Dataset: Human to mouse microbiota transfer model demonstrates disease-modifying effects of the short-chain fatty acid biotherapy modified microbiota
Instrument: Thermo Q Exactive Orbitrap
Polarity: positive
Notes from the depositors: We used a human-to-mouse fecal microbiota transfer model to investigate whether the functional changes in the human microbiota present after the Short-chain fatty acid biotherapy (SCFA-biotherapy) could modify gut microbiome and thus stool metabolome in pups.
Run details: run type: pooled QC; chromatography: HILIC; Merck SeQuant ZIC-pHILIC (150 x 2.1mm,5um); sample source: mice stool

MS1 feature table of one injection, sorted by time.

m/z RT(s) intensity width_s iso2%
335.1242 514 1.3e6 43 -
255.0977 514 1.0e6 28 -
272.0853 514 1.0e6 19 -
251.1026 515 5.0e6 51 -
330.1547 515 1.6e6 37 -
256.0645 515 1.5e6 33 -
249.1166 515 1.4e6 29 -
365.1351 515 1.3e6 38 -
369.1413 515 1.1e6 42 -
118.0865 516 1.3e6 34 -
201.1241 516 1.1e6 80 -
250.0945 516 3.1e6 19 -
289.1187 516 2.6e6 16 -
268.1294 516 2.4e6 19 -
232.1081 516 1.8e6 16 -
245.0594 518 3.6e6 19 -
324.1589 518 2.0e6 79 -
225.0762 518 1.1e6 57 -
246.1454 519 4.4e6 46 -
289.0927 519 3.5e6 41 -
170.0925 519 3.0e6 19 -
134.0273 519 1.1e6 17 -
329.1836 519 1.1e6 15 -
339.1901 519 1.0e6 5 -
272.1252 520 2.4e6 40 -
218.0487 520 2.0e6 10 -
203.0919 520 1.9e6 71 -
362.1815 520 1.6e6 33 -
186.1131 520 1.1e6 5 -
380.1805 520 1.0e6 32 -
231.1062 521 4.5e6 23 -
284.1488 521 4.4e6 53 -
220.0821 521 2.8e6 15 -
216.0983 521 2.0e6 16 -
338.1826 521 1.7e6 14 -
388.1601 521 1.6e6 48 -
179.0820 521 1.5e6 20 -
219.0977 521 1.1e6 72 -
175.0831 522 5.1e6 12 -
184.0610 522 2.2e6 25 -
317.1348 522 1.3e6 31 -
433.1993 522 1.2e6 17 -
347.1937 522 1.2e6 58 -
197.0652 522 1.2e6 9 -
327.1700 522 1.1e6 23 -
252.0984 523 1.3e6 37 -
251.1395 523 1.3e6 53 -
324.1285 524 2.2e6 25 -
197.1291 524 1.4e6 18 -
470.2160 524 1.1e6 13 -
286.1627 524 1.0e6 5 -
325.1757 525 3.0e6 20 -
164.0922 525 2.8e6 15 -
188.0382 525 2.8e6 15 -
373.2814 525 2.6e6 40 -
320.1331 525 2.5e6 35 -
221.1218 525 2.4e6 25 -
448.2191 525 2.2e6 16 -
300.1070 525 1.9e6 71 -
385.1414 525 1.1e6 26 -
329.1136 525 1.0e6 8 -
415.1722 525 1.0e6 9 -
344.1985 526 1.4e6 29 -
280.1549 526 1.3e6 16 -
196.1084 526 1.5e6 15 -
313.1529 526 1.5e6 9 -
129.0549 526 1.4e6 40 -
202.1080 527 5.1e6 77 -
382.1136 527 2.2e6 23 -
435.2361 527 1.9e6 21 -
281.0774 527 1.9e6 24 -
358.1484 527 1.3e6 35 -
210.0975 528 1.5e6 15 -
203.0556 528 1.2e6 29 -
280.1294 529 3.7e6 17 -
455.1170 529 1.9e6 15 -
287.1608 529 1.8e6 97 -
216.0695 529 1.7e6 16 -
298.1416 529 1.3e6 11 -
360.1289 529 1.3e6 51 -
364.1872 529 1.1e6 25 -
273.1169 530 2.1e6 18 -
126.0916 530 1.3e6 30 -
204.0444 531 1.7e6 14 -
225.1238 532 4.7e6 17 -
278.1247 532 3.1e6 76 -
343.1514 532 2.5e6 24 -
361.1617 532 1.2e6 18 -
214.0716 533 2.5e6 20 -
301.1392 533 2.1e6 54 -
407.1926 533 1.5e6 29 -
350.1649 533 1.4e6 50 -
250.0716 533 1.3e6 46 -
215.1394 534 5.1e6 29 -
208.0974 534 4.3e6 25 -
204.0872 534 4.1e6 17 -
304.1395 534 3.1e6 26 -
283.0802 534 1.3e6 25 -
244.0984 534 1.3e6 14 -
259.0807 534 1.2e6 19 -
192.0775 534 1.1e6 17 -
167.0456 535 5.3e6 16 -
224.1287 535 3.4e6 18 -
185.0927 535 3.3e6 25 -
136.0760 535 1.5e6 17 -
292.1913 535 1.5e6 21 -
305.1503 535 1.1e6 16 -
156.0771 535 1.0e6 15 -
306.1444 536 4.6e6 17 -
197.1035 536 4.2e6 16 -
176.1286 536 2.9e6 36 -
380.1554 536 1.0e6 7 -
434.1659 536 1.3e6 75 -
465.2721 536 1.1e6 31 -
260.0923 537 3.4e6 23 -
238.0938 537 1.9e6 19 -
331.1292 537 1.6e6 47 -
279.0957 537 1.2e6 25 -
318.0983 537 1.1e6 34 -
221.0927 537 1.1e6 29 -
341.2632 537 1.1e6 44 -
330.1182 538 2.1e6 23 -
268.0815 538 1.3e6 128 -
330.1825 538 1.2e6 32 -
367.1639 538 1.1e6 16 -
281.1259 541 1.2e6 15 -
263.1243 541 1.2e6 23 -
166.1078 541 1.1e6 17 -
432.1981 542 1.8e6 36 -
191.0821 542 1.1e6 19 -
234.0770 543 3.8e6 32 -
316.1383 543 2.3e6 65 -
277.1185 543 1.8e6 53 -
299.1232 544 2.8e6 26 -
99.0555 544 2.0e6 12 -
350.1243 544 1.2e6 6 -
234.1341 545 4.3e6 41 -
231.1143 545 3.2e6 20 -
187.0720 545 1.0e6 15 -
117.0548 546 3.3e6 23 -
354.2024 546 2.0e6 30 -
255.0865 546 1.4e6 29 -
399.1775 546 1.4e6 28 -
240.1345 546 1.1e6 41 -
210.0878 546 4.3e6 17 -
349.1402 546 2.6e6 34 -
357.1824 546 2.5e6 23 -
296.1622 546 2.3e6 19 -
312.1442 546 2.1e6 35 -
309.2007 546 1.5e6 15 -
289.2126 546 1.1e6 28 -
332.1590 547 3.5e6 12 -
126.0663 547 1.9e6 15 -
254.1141 547 1.5e6 26 -
253.1552 547 1.3e6 20 -
255.0979 548 1.6e6 23 -
382.2084 548 1.2e6 42 -
132.0658 548 1.1e6 20 -
226.1289 549 5.5e6 23 -
282.1202 549 2.6e6 35 -
255.1457 549 1.7e6 44 -
322.1130 549 1.2e6 31 -
351.1556 550 2.1e6 28 -
345.0876 550 1.6e6 24 -
400.1601 550 1.6e6 51 -
320.1974 550 1.5e6 25 -
333.1438 550 1.4e6 70 -
278.1143 550 1.3e6 16 -
424.1806 550 1.2e6 14 -
382.1490 550 1.1e6 20 -
421.1618 551 1.2e6 23 -
168.1024 551 1.1e6 18 -
470.2158 551 1.1e6 15 -
146.0603 552 1.4e6 15 -
186.1243 552 1.4e6 25 -
835.8933 552 1.0e6 13 -
296.1130 553 5.2e6 33 -
274.1292 553 5.0e6 49 -
164.0922 553 4.6e6 20 -
99.0442 553 2.9e6 16 -
159.0769 553 2.6e6 16 -
208.0835 553 1.8e6 27 -
220.1085 553 1.5e6 35 -
300.1069 553 1.3e6 55 -
180.0862 553 1.1e6 8 -
328.1554 553 1.1e6 6 -
254.1391 554 4.2e6 21 -
293.1864 554 2.1e6 17 -
387.2722 554 1.3e6 47 -
293.1494 554 1.2e6 17 -
185.0814 554 1.1e6 51 -
338.1715 555 3.4e6 11 -
216.0698 555 2.9e6 15 -
308.1356 555 2.7e6 37 -
263.1028 555 1.4e6 24 -
326.1230 556 5.6e6 46 -
208.1184 556 4.4e6 16 -
218.1391 556 2.8e6 15 -
257.1499 556 2.4e6 21 -
269.1498 556 2.1e6 25 -
556.1669 556 1.3e6 17 -
209.1034 556 5.5e6 18 -
154.0866 556 5.2e6 17 -
284.1251 556 4.7e6 55 -
140.0709 556 3.9e6 21 -
322.1435 556 3.0e6 16 -
336.1920 556 2.1e6 23 -
110.0602 556 2.0e6 22 -
286.1073 556 1.8e6 21 -
179.0820 556 1.7e6 24 -
327.1685 556 1.1e6 9 -
379.1715 557 3.6e6 35 -
334.1291 557 1.8e6 14 -
293.1128 557 1.6e6 52 -
189.0957 557 1.5e6 24 -
232.0612 557 1.3e6 13 -
360.1652 558 4.4e6 94 -
138.0433 558 1.9e6 14 -
366.2140 558 1.0e6 14 -
215.1247 559 1.1e6 13 -
505.1808 559 1.1e6 10 -
172.1085 560 3.9e6 15 -
291.1082 560 2.6e6 22 -
617.1909 560 2.1e6 46 -
276.1593 560 2.1e6 14 -
406.2089 560 2.0e6 22 -
409.1727 561 3.1e6 17 -
214.0916 561 1.3e6 27 -
320.1611 561 1.3e6 27 -
215.0816 561 1.2e6 10 -
275.0755 562 3.8e6 15 -
217.1081 562 2.1e6 29 -
218.0929 562 2.0e6 17 -
250.0717 562 1.2e6 15 -
188.0383 562 1.2e6 15 -
111.0441 563 3.7e6 19 -
187.1083 563 2.1e6 55 -
241.0711 563 2.0e6 22 -
329.1830 563 1.4e6 30 -
381.1664 563 1.3e6 15 -
367.1500 563 1.2e6 40 -
262.1656 564 5.3e6 14 -
252.1086 564 2.3e6 23 -
227.1283 564 1.7e6 18 -
347.1577 564 1.7e6 22 -
245.1386 564 1.1e6 15 -
397.1611 564 1.1e6 7 -
354.1182 564 1.0e6 35 -
334.0929 565 2.9e6 14 -
174.0225 565 1.4e6 24 -
303.1346 565 1.2e6 19 -
350.2075 565 1.1e6 41 -
378.1188 566 1.7e6 12 -
318.1820 566 1.0e6 24 -
183.0850 566 1.0e6 31 -
336.1560 566 1.0e6 19 -
162.0765 566 2.9e6 37 -
215.0677 566 2.7e6 15 -
321.1573 566 2.0e6 17 -
175.1083 566 1.9e6 27 -
186.1130 566 1.9e6 19 -
383.1460 566 1.4e6 15 -
209.1182 566 1.3e6 24 -
313.0902 566 1.2e6 47 -
277.0865 566 1.2e6 19 -
269.1257 566 1.1e6 11 -
387.1758 567 3.4e6 43 -
324.1445 567 3.1e6 40 -
364.1382 567 1.5e6 15 -
198.1132 567 1.5e6 37 -
267.1209 567 1.5e6 13 -
295.1043 567 1.3e6 19 -
309.0969 567 1.3e6 11 -
385.1720 567 1.0e6 6 -
245.1499 568 2.3e6 17 -
332.1338 568 1.9e6 92 -
318.1547 568 1.3e6 54 -
231.0977 568 1.1e6 6 -
324.1672 568 1.0e6 8 -
215.1389 569 3.8e6 34 -
225.1238 569 3.2e6 15 -
272.1259 569 2.1e6 29 -
100.0758 569 1.8e6 14 -
455.1170 569 1.3e6 29 -
395.1823 569 1.1e6 10 -
327.1272 569 1.1e6 31 -
264.1104 570 2.8e6 29 -
288.1243 570 2.3e6 17 -
113.0347 570 1.8e6 15 -
192.1236 570 1.1e6 16 -
356.1486 570 1.0e6 15 -
314.1221 571 4.6e6 48 -
152.0709 571 4.1e6 29 -
224.1035 571 3.0e6 18 -
244.0819 571 2.0e6 40 -
396.1926 571 1.9e6 18 -
352.1398 571 1.4e6 19 -
233.0661 571 1.4e6 15 -
277.1398 571 1.1e6 10 -
214.1191 572 2.1e6 43 -
355.1861 572 2.0e6 20 -
394.1618 572 1.8e6 18 -
317.1345 572 1.3e6 47 -
292.1400 573 5.3e6 77 -
112.0395 573 4.6e6 14 -
310.1499 573 1.9e6 30 -
233.1136 574 1.6e6 65 -
213.1238 575 5.5e6 19 -
436.1831 575 2.8e6 22 -
376.1884 575 1.2e6 8 -
231.1144 575 2.4e6 16 -
306.1555 575 1.5e6 25 -
386.1446 575 1.4e6 31 -
166.0503 575 1.3e6 22 -
210.1236 575 1.0e6 23 -
333.1160 575 1.0e6 19 -
390.1874 576 1.5e6 34 -
243.0975 576 1.4e6 62 -
381.1787 576 1.1e6 10 -
250.0937 576 1.1e6 28 -
201.1239 576 1.1e6 50 -
394.1642 576 1.0e6 15 -
270.1335 577 5.0e6 63 -
205.1188 577 3.8e6 24 -
345.1655 577 1.9e6 39 -
247.0817 577 1.7e6 25 -
404.1542 577 1.1e6 44 -
309.1447 578 4.5e6 19 -
172.0609 578 1.0e6 33 -
328.1608 579 2.7e6 22 -
370.1635 579 1.6e6 18 -
380.1791 579 1.1e6 34 -
142.0695 580 3.8e6 31 -
359.2658 580 2.1e6 34 -
217.0716 580 1.9e6 32 -
481.3031 580 1.6e6 22 -
100.0394 580 1.4e6 15 -
239.1142 582 4.7e6 17 -
238.0827 582 4.3e6 18 -
177.0663 582 2.9e6 14 -
377.1350 582 1.3e6 27 -
374.2057 582 1.3e6 35 -
249.0865 582 1.2e6 62 -
421.1615 582 1.2e6 14 -
212.1399 582 1.1e6 13 -
352.1593 582 1.0e6 8 -
266.1140 583 1.8e6 26 -
235.1083 583 1.5e6 32 -
170.0928 583 1.2e6 15 -
264.0733 583 1.1e6 24 -
254.1242 584 2.6e6 84 -
171.1132 584 2.3e6 75 -
330.2142 584 2.1e6 15 -
416.1555 584 1.6e6 99 -
338.1443 584 1.4e6 45 -
459.1998 584 1.1e6 10 -
265.1914 585 4.7e6 31 -
239.1031 585 2.7e6 28 -
248.1496 585 2.1e6 34 -
238.0712 585 2.1e6 23 -
264.1450 585 2.1e6 34 -
286.0926 585 1.6e6 45 -
210.1131 585 3.0e6 33 -
344.1835 585 2.4e6 21 -
138.0552 585 2.4e6 15 -
212.1042 585 1.7e6 25 -
320.1343 585 1.6e6 39 -
318.1186 585 1.1e6 49 -
203.1032 586 2.1e6 20 -
397.1618 586 1.5e6 20 -
379.1497 586 1.2e6 14 -
371.1812 586 1.2e6 58 -
134.0814 586 1.1e6 20 -
305.1504 586 1.0e6 11 -
311.1235 587 1.9e6 31 -
362.1808 587 1.3e6 34 -
368.1342 587 1.1e6 40 -
154.0978 588 5.1e6 16 -
414.1394 588 1.7e6 23 -
168.0772 588 1.5e6 11 -
525.2682 588 1.1e6 17 -
171.0655 588 1.1e6 28 -
586.1774 589 2.3e6 37 -
415.1735 589 1.3e6 58 -
154.0868 590 3.8e6 15 -
237.1602 590 2.9e6 25 -
245.0771 590 2.1e6 11 -
299.1604 590 2.0e6 19 -
161.0925 590 1.8e6 13 -
358.1126 590 1.2e6 26 -
246.0980 591 3.2e6 112 -
166.0595 591 1.7e6 7 -
166.0982 591 1.6e6 6 -
259.0802 591 1.5e6 37 -
336.1287 591 1.3e6 28 -
166.1096 591 1.3e6 13 -
219.0977 591 1.1e6 18 -
191.1113 591 1.1e6 45 -
305.1710 592 3.5e6 19 -
113.0347 592 2.5e6 11 -
